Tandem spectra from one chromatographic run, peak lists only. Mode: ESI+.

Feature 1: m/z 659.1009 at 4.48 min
349.0352:100 311.0785:37 333.0598:19 353.1899:14 156.0724:13 157.0175:13 351.2053:13 349.1891:13 345.1630:12 226.1599:11 386.0682:11 263.1202:10 439.0716:10 187.1894:10 551.2866:10 312.0750:10 350.0403:9 564.9712:9 584.0579:9 205.0997:8 334.0635:8 349.0776:8

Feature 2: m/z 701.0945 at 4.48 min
355.0445:100 333.0635:61 356.0476:23 311.0824:14 513.0569:7 357.0451:6 385.0484:6 660.0952:6 259.0507:6 334.0602:5 232.0663:5 151.8792:5 355.1165:5 659.2654:5 249.1897:4 224.0513:4 545.0547:4 66.9679:4 350.0328:4 183.1105:4 335.0593:4 177.1162:4

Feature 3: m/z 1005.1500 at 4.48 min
659.1004:100 660.1014:39 333.0623:28 311.0776:15 334.0764:14 355.0408:13 661.0997:10 475.0044:8 663.0977:8 681.0959:7 678.1354:6 638.7209:6 237.1234:6 140.0677:5 685.0897:5 901.0517:5 100.0767:5 313.0696:5 740.0967:5 489.2507:5 635.5698:5 514.5710:4

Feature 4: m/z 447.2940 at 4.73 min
447.2940:100 164.0720:16 155.0955:15 238.9483:14 358.8763:14 236.0686:13 237.0684:13 254.9305:13 367.0298:13 270.9127:13 295.9664:12 213.9996:12 220.9026:12 330.4113:12 260.9901:11 312.1735:11 362.9625:11 166.9953:11 196.9438:11 415.3100:11 228.0413:10 258.9420:10

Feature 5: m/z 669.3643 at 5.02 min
278.1903:100 279.1935:19 233.1312:11 234.1344:7 191.0878:6 449.1169:6 105.0712:5 64.0242:5 166.9361:5 174.8904:4 588.0038:4 429.2099:4 541.1171:4 243.9644:4 175.1087:4 156.0103:4 563.9747:4 623.1327:4 379.1703:4 280.2145:4 334.0853:4 403.4212:4

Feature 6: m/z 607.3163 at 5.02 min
278.1893:100 279.1938:44 233.1331:30 159.1093:13 318.9212:13 105.0692:12 393.1662:12 203.8093:11 527.0096:11 412.9756:11 420.7804:11 206.8943:10 280.1879:10 277.2906:9 595.7852:9 141.0717:9 218.1076:8 228.1102:8 193.0354:8 318.8822:8 408.9699:8 424.1594:8

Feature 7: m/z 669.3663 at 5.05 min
278.1890:100 279.1900:42 551.7954:13 564.0076:13 450.9343:12 523.1696:12 280.1944:12 368.9706:12 166.8000:11 523.0877:11 278.2281:11 448.8978:11 233.1371:11 305.9842:10 598.1018:10 443.8915:10 117.0731:10 429.2758:10 330.9136:9 516.9771:9 314.8835:9 203.0891:9

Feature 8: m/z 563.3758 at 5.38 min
563.3755:100 193.0768:14 468.7387:13 337.2063:13 359.0644:12 481.1283:11 217.1047:11 313.9952:11 466.8599:11 405.2078:11 326.1755:10 299.9052:10 383.0042:10 417.0738:10 315.1164:9 402.9301:9 367.0334:9 367.1552:9 403.0778:9 497.2148:9 204.9460:9 439.0049:9

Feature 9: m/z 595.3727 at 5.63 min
322.1055:100 323.1054:26 324.1085:14 296.2638:12 135.0160:11 443.1714:11 253.0801:10 358.2474:10 381.8341:9 394.8904:9 592.2386:9 250.9909:9 340.9251:8 477.0470:8 291.0757:8 381.0001:8 410.8695:8 325.1101:8 331.1414:8 536.3922:8 407.0746:7 308.9923:7

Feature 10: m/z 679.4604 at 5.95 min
679.4564:100 318.2365:14 301.1735:12 242.0742:12 268.0052:9 310.2097:9 471.8730:9 417.0902:9 181.9477:9 317.9565:9 510.8172:9 587.0547:9 505.2569:9 356.8118:8 557.0144:8 332.1660:8 609.2573:8 479.8866:8 508.1609:8 260.1333:8 284.1213:8 538.2310:8

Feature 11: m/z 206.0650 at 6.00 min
184.1124:100 121.0161:68 146.0734:68 185.1140:62 196.1148:62 165.1176:61 128.0563:52 194.0975:52 119.0885:48 156.0848:48 164.2044:43 183.9939:41 184.1450:40 184.1733:23

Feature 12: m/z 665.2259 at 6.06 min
352.0947:100 353.0974:20 354.0934:12 336.1194:5

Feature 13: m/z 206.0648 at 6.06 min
184.1150:100 119.0907:52 105.0733:48 182.0926:46 143.0620:42 149.0605:38 107.0961:37 141.0647:36 136.9353:29 197.0805:19

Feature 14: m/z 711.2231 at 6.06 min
416.1013:100 398.0901:59 417.1051:43 336.1208:25 337.1235:14 711.2222:9 399.0925:8 400.0963:7 398.1574:5 418.1042:5 399.1470:4 420.1101:4 419.1115:4 338.1257:3 489.6717:3 343.1386:3 397.6885:3 113.9498:3

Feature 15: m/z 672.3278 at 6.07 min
268.0965:100 314.1382:60 269.0999:26 315.1428:10 336.1227:5 286.1038:4 287.1181:3

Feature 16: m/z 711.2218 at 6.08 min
416.1013:100 398.0905:85 417.1082:29 399.0936:23 336.1198:18 418.1016:14 337.1253:12 711.2240:9 338.1228:8 400.1029:8 419.1132:6 341.8837:5 209.0614:5 346.1237:5 268.1092:5 369.8607:5 269.0963:5 364.1333:5 370.0535:5 253.0357:5 551.0436:5 269.2496:5

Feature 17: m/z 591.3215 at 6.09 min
278.1906:100 336.1208:45 279.1930:34 337.1282:19 205.1025:19 280.1926:16 209.0557:15 233.1285:15 113.9624:15 203.0805:14 171.0993:14 300.9939:12 377.1445:12 81.0749:11 105.0711:11 425.0931:11 483.0879:11 153.0892:11 424.9906:11 485.1699:10 516.6922:10 114.1514:10

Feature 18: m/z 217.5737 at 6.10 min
184.1133:100 212.1068:83 213.1106:26 196.1105:25 82.9814:19 133.9693:18 204.0590:18 195.8655:17 132.1327:16 189.1480:16 153.0671:15 128.0607:15 177.8364:15 96.9574:14 156.0797:14 106.9973:13 152.0359:13 200.1085:13 182.0977:13 153.9365:13 125.8791:12 106.0863:11

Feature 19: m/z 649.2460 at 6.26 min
336.1190:100 337.1209:33 164.9311:15 436.1978:14 338.1888:12 177.0500:12 591.1263:12 535.1038:11 338.1303:10 440.7725:10 474.2116:10 528.0001:10 643.0787:9 376.7895:9 473.6923:9 500.9271:9 487.9279:9 588.1819:9 631.8215:9 273.7368:8 334.2341:8 420.1321:8

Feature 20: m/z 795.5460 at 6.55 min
795.5413:100 117.0930:11 524.7344:11 233.1787:10 643.0280:10 119.0970:10 730.9849:10 129.0637:10 350.2556:9 337.1038:9 447.1302:9 721.2734:8 291.2078:8 595.1249:8 786.2693:8 655.5542:7 669.0597:7 662.9294:7 683.1081:7 500.2953:7 726.0701:7 552.8461:7

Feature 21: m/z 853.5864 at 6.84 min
853.5879:100 117.0904:16 120.9920:12 682.1950:12 396.2745:11 719.3538:11 405.0280:10 80.9515:10 683.0312:10 404.1923:9 849.6664:9 233.1881:9 336.1196:9 371.1658:9 849.6259:9 767.4771:9 739.7510:8 807.9898:8 413.1374:8 176.1414:8 373.8668:8 355.1579:8

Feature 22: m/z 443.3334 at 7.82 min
443.3296:100 358.0892:20 426.2988:14 264.9871:14 261.9315:12 306.1578:11 286.8584:11 93.0726:10 230.1320:10 267.9562:10 385.1778:10 303.0355:9 286.8820:8 317.2122:8 386.1733:8 281.9106:7 311.9238:7 343.1197:7 441.3275:7 399.2235:7 385.2871:7 398.2907:6

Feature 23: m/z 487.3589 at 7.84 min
487.3596:100 340.2170:17 253.1180:16 447.2986:15 164.9387:14 267.8391:13 341.2004:13 415.1313:13 264.8577:12 185.9999:12 347.2402:12 303.0217:11 395.3250:11 413.2420:10 372.1695:10 314.8552:10 371.1693:9 419.1792:9 312.0854:9 233.0483:8 304.1924:8 268.8975:8

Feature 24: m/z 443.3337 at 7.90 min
443.3350:100 175.1007:9 329.2413:7 285.1675:6 385.1467:6 169.0513:6 331.2173:6 247.1259:6 255.0190:6 167.0002:6 210.9050:6 240.8446:6 422.6906:6 345.1960:6 375.2360:6 95.0855:5 205.0370:5 399.2594:5 437.7852:5 385.2286:5 419.1629:4 135.0506:4

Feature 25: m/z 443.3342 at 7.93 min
443.3338:100 155.0457:9 441.2437:7 329.1868:7 311.0569:6 325.2709:6 138.0539:6 179.7899:6 414.8717:6 281.0065:5 322.2057:5 399.2272:5 349.2219:5 385.2165:5 340.2350:5 154.0399:5 292.8517:4 306.1263:4 343.2078:4 378.3031:4 405.3352:4 440.7803:4

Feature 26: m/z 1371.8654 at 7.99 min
366.1388:100 367.1434:32 186.0729:23 204.0863:14 682.6434:14 977.9831:13 382.2531:11 156.0398:10 422.8618:10 809.4862:10 197.0131:10 180.9191:9 368.1380:9 529.2059:8 705.3774:8 530.4093:8 367.1813:8 1369.8391:8 252.7920:7 497.3381:7 1023.4069:7 528.1937:7

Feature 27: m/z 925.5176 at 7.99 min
922.0107:100 923.0284:43 337.2728:40 924.0115:21 338.2716:15 449.8156:9 923.1035:9 412.4176:8 922.1281:8 808.5780:8 827.1289:8 229.0445:8 258.9670:8 777.0486:8 486.7994:7 336.0605:7 507.2417:7 733.1464:7 433.9707:7 671.2823:7 336.6803:7 791.0124:7

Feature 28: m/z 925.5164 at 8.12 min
922.0062:100 337.2714:60 923.0094:43 338.2780:18 782.5814:15 537.3975:11 185.1332:10 808.5887:9 677.9708:9 163.1462:8 242.1264:8 557.1448:8 229.0547:8 542.8101:8 265.2393:8 104.1054:8 591.5319:8 773.1196:8 283.8395:7 373.2667:7 385.9426:7 623.8515:7

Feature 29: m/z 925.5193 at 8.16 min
922.0110:100 337.2745:34 923.0084:32 338.2764:31 339.2860:16 337.3174:11 922.1587:8 229.1831:7 911.6913:7 226.9496:7 173.0261:7 812.0283:7 337.8853:6 787.4849:6 831.0009:6 635.5641:6 808.5840:6 860.5586:6 170.9744:6 806.6219:6 316.0484:6 725.5613:6

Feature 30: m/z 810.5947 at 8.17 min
184.0731:100 808.5804:41 810.5994:37 185.0767:29 625.5195:19 576.9264:19 117.0925:18 691.3737:17 767.0086:17 629.5952:16 690.1564:16 729.0466:16 749.5167:16 186.0786:16 533.9780:16 538.3646:15 668.0684:15 537.4011:15 125.0020:15 744.9446:14 263.1525:13 95.1069:13

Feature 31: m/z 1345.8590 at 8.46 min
366.1393:100 367.1445:30 204.0870:15 528.1871:13 367.2135:11 666.8514:9 301.0804:9 186.0725:8 253.1087:8 299.0797:7 600.4866:7 745.1565:7 138.0541:7 1187.9143:7 924.4857:7 1301.8358:7 112.9377:6 176.0675:6 788.9928:6 368.1398:6 726.5585:6 1161.9609:6

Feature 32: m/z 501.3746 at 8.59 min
501.3735:100 196.9380:7 77.0454:6 457.2712:6 260.1972:6 155.9705:6 499.3549:6 211.1100:6 498.5186:6 123.1177:5 289.0849:5 390.8635:5 164.9283:5 227.9870:5 133.9739:5 244.1538:5 172.1123:5 213.0322:5 247.0916:5 302.1365:4 365.2303:4 256.9273:4

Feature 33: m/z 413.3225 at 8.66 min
413.3249:100 147.0842:14 336.9179:13 119.0841:12 79.0526:12 328.7871:12 213.1337:11 128.0765:11 211.2025:11 253.0484:11 188.0279:10 145.0972:10 393.4144:10 137.1307:10 353.3654:9 80.9479:9 157.0075:8 318.2896:8 158.9964:7 411.4378:7 409.3759:7 288.9295:6

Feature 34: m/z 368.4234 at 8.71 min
368.4268:100 324.3279:85 185.1804:18 325.3285:15 96.9203:15 97.1044:15 121.1058:14 251.8485:14 93.8665:13 144.0695:13 147.9728:13 254.2834:13 173.1389:12 349.3039:12 171.1489:12 365.7438:11 97.0260:11 123.0407:11 214.7739:11 323.2493:11 352.1971:11 268.2690:10

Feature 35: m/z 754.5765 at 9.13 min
184.0744:100 613.5488:15 121.1056:12 615.5856:11 146.9811:9 185.0781:9 361.2709:8 614.5674:8 697.4800:7 613.6658:6 403.3074:6 107.0854:6 182.8092:6 174.2179:6 644.9904:6 611.8009:6 139.1094:5 252.1858:5 273.1911:5 739.3014:5 363.1476:5 629.9988:5

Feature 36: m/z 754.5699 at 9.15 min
184.0739:100 614.5608:21 613.5500:19 77.0418:14 185.0863:13 615.5578:13 183.9882:12 86.0937:12 146.9812:11 612.5347:11 693.2818:11 95.0912:11 307.2961:11 359.2589:11 85.1025:10 363.2875:10 367.3491:10 429.3287:10 197.2280:9 371.1578:9 123.1154:9 147.9822:9

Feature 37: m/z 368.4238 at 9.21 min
368.4249:100 324.3239:86 325.3279:18 267.1367:16 95.0873:15 338.9495:15 183.1822:14 91.0528:13 137.1344:13 346.1457:12 80.0721:12 101.9165:12 131.9362:12 333.2752:11 264.2724:11 188.1178:10 254.1753:10 280.7969:10 325.6513:10 162.1829:9 207.0514:9 231.2189:9

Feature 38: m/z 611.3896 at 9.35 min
611.3900:100 200.1171:16 87.0454:15 183.1994:15 604.0284:14 609.4509:14 341.1566:13 108.0879:13 320.2255:13 319.2729:13 263.1332:13 184.8902:12 101.0975:12 273.1422:12 380.2822:12 283.1037:11 115.0751:11 203.1269:11 319.2103:11 474.1342:11 596.4747:10 429.2884:10

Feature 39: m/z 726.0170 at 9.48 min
685.4316:100 175.1337:59 244.1634:34 215.1398:31 184.0732:25 585.5089:23 117.0947:23 686.4381:23 589.5571:21 175.1667:20 586.5277:19 687.4501:18 101.1015:18 587.5310:18 186.1202:17 307.1922:17 116.8539:16 290.7403:16 723.5637:15 266.2834:15 257.0710:15 480.7145:15

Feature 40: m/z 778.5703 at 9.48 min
184.0726:100 639.5671:31 146.9812:15 387.2895:13 191.1785:10 356.2902:10 104.1102:10 181.0827:9 551.2729:8 740.0377:8 211.2518:8 168.0630:8 637.5697:8 164.0099:8 563.3331:8 639.9326:8 723.5934:8 204.1103:8 239.2372:7 607.1788:7 639.3947:7 169.1911:7

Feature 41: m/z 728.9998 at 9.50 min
184.0720:100 729.0079:52 117.0910:41 685.4363:30 586.5300:26 686.4357:25 589.5474:23 244.1664:17 175.1389:17 215.1381:15 233.1705:15 585.5279:14 592.5797:12 302.2059:12 319.2303:11 439.0176:11 132.1077:11 726.5444:11 85.9833:11 155.0930:10 178.1442:10 195.1402:10

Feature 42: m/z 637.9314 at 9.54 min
87.0451:100 200.1224:65 261.1709:42 203.1263:34 146.0914:26 255.1544:25 637.9335:23 578.3880:23 175.1296:22 233.1745:22 631.4172:22 253.0989:21 361.1880:21 464.5175:21 242.8726:20 307.2510:20 286.3099:19 311.2992:19 521.3658:19 224.0155:19 300.1323:19 397.1847:19

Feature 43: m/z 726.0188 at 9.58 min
685.4374:100 686.4301:31 117.0901:16 349.2520:15 438.6674:14 273.1879:14 687.4381:14 585.5212:13 392.2935:13 724.5099:12 722.5503:12 203.1400:11 186.1192:11 364.2691:11 436.7253:11 685.5362:11 175.1366:11 137.0678:10 195.0706:10 688.4338:10 505.3370:10 233.2122:9

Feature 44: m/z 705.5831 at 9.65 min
184.0735:100 663.4496:36 563.5380:19 175.1331:18 703.5603:14 705.5842:14 181.2215:13 664.4561:12 607.3904:11 185.0744:11 215.1435:11 233.1725:11 564.5361:11 702.4182:10 125.0018:9 235.1680:9 209.1130:9 373.1631:9 117.0945:9 566.3982:9 445.7440:9 123.0338:9

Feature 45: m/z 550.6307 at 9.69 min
550.6273:100 166.0386:13 530.3468:12 475.2909:12 127.9552:11 339.1621:11 230.1325:11 170.9644:10 506.5092:10 267.2705:10 264.1211:10 511.2896:10 219.1101:10 548.3926:10 298.3462:9 157.1198:9 493.2297:9 547.2249:9 338.2442:9 487.3273:9 548.6161:8 361.1623:8

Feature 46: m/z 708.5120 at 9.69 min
184.0734:100 551.3354:90 607.3892:67 663.4559:54 552.3350:43 495.2638:38 664.4590:27 608.3927:25 185.0774:24 665.4837:22 313.3303:20 708.5172:17 555.4818:17 233.1580:17 496.3515:16 288.0217:16 295.1123:15 186.0762:15 539.0666:15 405.3044:15 565.4965:15 565.5579:15

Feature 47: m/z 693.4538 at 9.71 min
693.4521:100 505.3428:21 691.4528:13 689.4778:12 539.0660:12 211.0976:11 203.0750:10 437.2191:9 209.0857:9 203.0438:9 299.1037:9 249.1144:8 483.3636:8 87.0427:8 242.2846:8 220.0555:8 551.5201:8 293.2058:8 438.2099:8 663.4268:8 663.4728:8 234.1818:7

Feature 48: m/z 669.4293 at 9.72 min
669.4294:100 227.1260:79 415.2276:77 145.0874:64 175.1350:64 229.1384:62 653.4543:60 319.2076:47 397.2258:44 667.4307:43 87.0436:40 517.2123:39 157.1281:38 180.1183:38 189.1172:37 299.1209:37 396.2744:36 397.2658:36 173.1205:35 185.1146:35 258.1557:35 374.3050:35

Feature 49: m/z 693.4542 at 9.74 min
693.4557:100 437.2189:17 211.0913:17 505.3459:16 506.3474:16 691.4617:16 282.2794:14 366.1351:10 221.2305:10 366.9381:10 519.3843:10 189.1553:9 306.0954:9 103.0374:9 321.1615:9 691.3943:9 607.3904:8 622.3387:8 125.0957:8 664.4575:8 230.1412:8 349.2818:8

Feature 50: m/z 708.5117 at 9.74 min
663.4514:100 184.0736:97 552.3323:69 607.3894:60 664.4546:58 551.3296:55 495.2629:45 608.3915:45 371.1578:23 496.2645:17 112.1237:16 339.2571:16 137.1167:16 269.1355:16 247.0604:16 376.3228:16 439.2047:15 231.1616:15 291.2262:15 119.0906:15 705.5272:15 52.9888:14

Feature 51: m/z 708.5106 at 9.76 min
551.3275:100 184.0749:98 607.3886:67 663.4529:57 495.2658:42 664.4534:42 608.3951:33 552.3378:29 496.2643:26 186.0839:16 185.0777:16 607.4854:14 608.4618:14 537.3313:13 417.3413:13 467.2976:13 195.0622:13 476.8512:13 207.1286:12 440.2047:12 665.4651:12 662.9088:12

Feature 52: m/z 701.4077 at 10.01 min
698.9531:100 698.4503:91 184.0713:47 699.4468:29 337.2767:24 701.4084:12 115.0835:12 87.0408:12 104.1116:12 493.3525:12 364.2577:12 696.0488:12 377.1638:12 601.1975:12 608.3788:12 698.8574:12 280.2709:11 495.2645:11 166.0793:11 327.1814:11 366.1084:11 271.1481:11

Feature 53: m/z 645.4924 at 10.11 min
645.4928:100 263.0913:31 429.3049:31 134.0937:29 535.4033:29 621.9476:28 199.0977:27 421.3231:27 87.0446:26 253.2637:26 264.2776:26 336.1232:26 272.9944:26 309.2442:26 521.6479:26 305.1504:24 371.1582:23 116.9915:23 361.2300:23 403.3455:23 155.0336:22 242.2815:21

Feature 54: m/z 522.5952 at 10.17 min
522.5961:100 208.9121:18 352.1894:15 162.0489:15 514.9768:14 520.5630:14 519.2803:13 382.3299:12 186.8794:12 184.8848:12 519.5476:12 221.1212:11 300.1566:11 348.7768:11 353.2609:11 419.4236:11 198.0779:11 357.1497:11 479.3771:11 98.9840:11 501.8176:11 355.0940:11

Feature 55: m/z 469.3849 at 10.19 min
469.3870:100 301.2977:16 260.8487:14 286.2833:14 225.2103:14 254.2516:14 467.5279:13 294.3237:13 153.0205:12 216.0400:12 425.2738:12 231.2010:12 287.1854:12 409.3681:11 184.8846:11 191.0301:11 89.0646:11 209.1852:10 343.3521:10 327.1960:10 200.9954:10 227.2045:9

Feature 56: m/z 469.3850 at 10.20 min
469.3877:100 467.5328:13 236.2151:11 240.7985:10 466.4521:10 183.1536:9 369.1501:9 146.9179:9 125.0842:9 310.2061:9 154.1265:9 201.0743:8 466.5415:8 423.1897:8 224.0930:8 299.3100:8 150.1472:7 105.0325:7 299.1209:7 339.3378:7 342.9138:7 408.4998:7

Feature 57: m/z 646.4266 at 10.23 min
646.4243:100 157.1207:35 233.1727:35 264.2628:22 265.2784:19 307.9030:18 158.1228:16 99.0789:15 307.2162:15 189.1690:15 205.1053:15 632.6212:15 387.1937:14 90.9789:14 235.1560:14 609.0311:14 190.9118:13 441.2901:13 446.7522:13 515.0127:13 323.1417:13 421.2311:13

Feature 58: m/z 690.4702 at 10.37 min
690.4698:100 190.9016:99 206.1387:91 687.4442:90 226.9828:84 686.4568:84 157.1229:82 177.1245:82 261.2020:66 650.5765:65 206.1630:62 141.1685:61 270.8341:61 284.8153:59 358.2513:59 247.0542:58 255.1589:58 235.1562:57 211.0899:54 272.1770:54 353.2646:54 648.9449:52

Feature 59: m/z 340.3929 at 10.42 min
340.3924:100 142.1312:15 148.0910:14 173.0941:13 296.2859:13 90.9750:12 297.3045:12 338.3435:12 258.1169:12 281.1233:11 174.1182:11 202.7915:11 301.0902:10 160.0381:10 249.9430:9 178.0776:8 286.1786:8 296.1848:7 312.3345:6

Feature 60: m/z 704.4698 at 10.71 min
704.4708:100 157.1230:42 264.1801:28 184.0703:25 115.0752:22 702.5792:21 233.1776:19 100.0848:15 87.0465:15 176.0651:15 177.1194:15 261.1702:15 200.1202:15 293.2168:15 211.0902:14 423.2516:14 206.1391:14 117.0905:14 486.9721:13 115.0518:13 215.1617:13 235.1583:13

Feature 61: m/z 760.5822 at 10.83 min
184.0750:100 760.5836:35 239.0970:32 223.0825:26 185.0781:24 299.0599:21 221.0830:21 415.0377:20 504.0988:17 362.0768:17 297.2159:17 355.0719:17 356.0749:16 368.9059:16 758.5505:16 756.9893:16 359.0355:16 285.0134:15 594.9318:15 167.0544:15 309.1778:15 702.5573:15

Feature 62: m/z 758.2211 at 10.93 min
184.0735:100 239.0946:25 299.0609:25 355.0729:23 281.0507:21 415.0237:20 147.0650:19 429.0957:18 756.5018:17 158.9638:16 332.9597:16 362.2542:16 395.1036:15 269.8632:15 465.1776:15 478.3416:15 698.4912:14 300.0604:14 599.6437:14 313.0061:14 361.0317:13 175.9566:13

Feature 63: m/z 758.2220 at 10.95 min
184.0737:100 415.0346:30 146.9814:30 299.0612:27 301.0600:23 355.0692:22 146.0063:16 87.0428:15 239.0967:15 297.0860:15 147.0699:14 283.1407:14 140.9680:14 300.0623:14 430.0981:14 132.0393:13 157.1298:13 341.0114:13 455.2297:13 373.2332:13 319.2092:13 325.9103:13

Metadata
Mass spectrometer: maXis
Study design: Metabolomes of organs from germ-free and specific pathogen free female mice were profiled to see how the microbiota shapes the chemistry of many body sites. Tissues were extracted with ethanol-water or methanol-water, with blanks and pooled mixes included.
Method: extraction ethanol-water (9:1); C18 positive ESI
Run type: pooled QC
Project: 3D Germ Free and Specific Pathogen Free Mice
